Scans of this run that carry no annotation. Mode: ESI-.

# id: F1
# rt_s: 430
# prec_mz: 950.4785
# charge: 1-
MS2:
159.1273: 77, 242.2069: 100, 325.2344: 82, 508.7928: 94
$$$$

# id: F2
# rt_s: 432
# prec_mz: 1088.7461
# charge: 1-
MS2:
143.1184: 47, 155.0817: 45, 186.1248: 55, 197.1295: 94, 217.9507: 100, 256.2017: 57, 485.5348: 38, 888.2696: 41
899.9161: 37, 1088.7357: 58
$$$$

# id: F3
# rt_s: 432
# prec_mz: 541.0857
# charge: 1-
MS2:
60.9902: 18, 140.8739: 8, 195.0250: 10, 213.0145: 84, 215.0717: 29, 215.1066: 14, 497.0952: 100
$$$$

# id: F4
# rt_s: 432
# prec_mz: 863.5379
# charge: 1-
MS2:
60.9905: 94, 60.9937: 41, 81.8853: 43, 98.9005: 40, 110.9034: 40, 213.0149: 75, 302.1894: 100, 592.4636: 45
$$$$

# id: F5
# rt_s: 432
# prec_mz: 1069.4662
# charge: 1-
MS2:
152.1380: 85, 232.2708: 79, 257.1341: 78, 382.4076: 77, 704.9634: 100, 880.4217: 78, 902.8600: 80, 989.5266: 92
$$$$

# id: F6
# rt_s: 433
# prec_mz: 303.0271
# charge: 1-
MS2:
60.9897: 30, 140.8283: 11, 216.9887: 34, 242.9882: 14, 254.9854: 16, 257.0219: 100, 282.9810: 48, 283.0023: 15
$$$$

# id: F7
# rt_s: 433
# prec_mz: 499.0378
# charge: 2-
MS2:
58.4605: 20, 60.9909: 37, 115.8405: 19, 140.5923: 20, 169.0744: 23, 366.6023: 30, 453.0302: 100
$$$$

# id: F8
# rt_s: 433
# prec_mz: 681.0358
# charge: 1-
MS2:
55.4081: 53, 60.9872: 100, 64.7708: 55, 87.1358: 55, 89.6712: 51, 92.8342: 54, 130.6485: 55, 135.3786: 52
146.5511: 56
$$$$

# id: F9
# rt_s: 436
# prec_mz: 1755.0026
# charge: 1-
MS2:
277.6578: 26, 283.2437: 50, 289.9180: 22, 327.2333: 100, 573.8382: 32, 580.0367: 28, 713.1685: 40, 751.6843: 27
1014.8843: 27, 1691.1891: 33
$$$$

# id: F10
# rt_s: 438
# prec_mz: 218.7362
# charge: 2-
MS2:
60.9914: 39, 132.9893: 26, 141.8720: 18, 154.9911: 21, 170.9865: 49, 178.9924: 66, 187.5231: 17, 190.9908: 28
198.9815: 74, 198.9998: 100
$$$$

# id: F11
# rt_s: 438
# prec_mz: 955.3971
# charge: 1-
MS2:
78.9576: 70, 228.0117: 46, 235.1152: 45, 302.2417: 100, 868.3835: 56, 911.5822: 56
$$$$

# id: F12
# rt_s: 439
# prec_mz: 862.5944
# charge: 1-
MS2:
60.9886: 58, 60.9916: 54, 177.1607: 38, 213.0153: 100, 288.1072: 46, 302.1852: 69, 634.4077: 40, 742.7752: 46
$$$$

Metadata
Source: Mus musculus
Acquired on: Thermo Q Exactive HF-X Orbitrap
Method: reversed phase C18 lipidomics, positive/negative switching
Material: liver
Genotype: wild type
Strain: C57BL/6J
Extract: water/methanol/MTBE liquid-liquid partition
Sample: experimental factor(s): p53 +/+
Data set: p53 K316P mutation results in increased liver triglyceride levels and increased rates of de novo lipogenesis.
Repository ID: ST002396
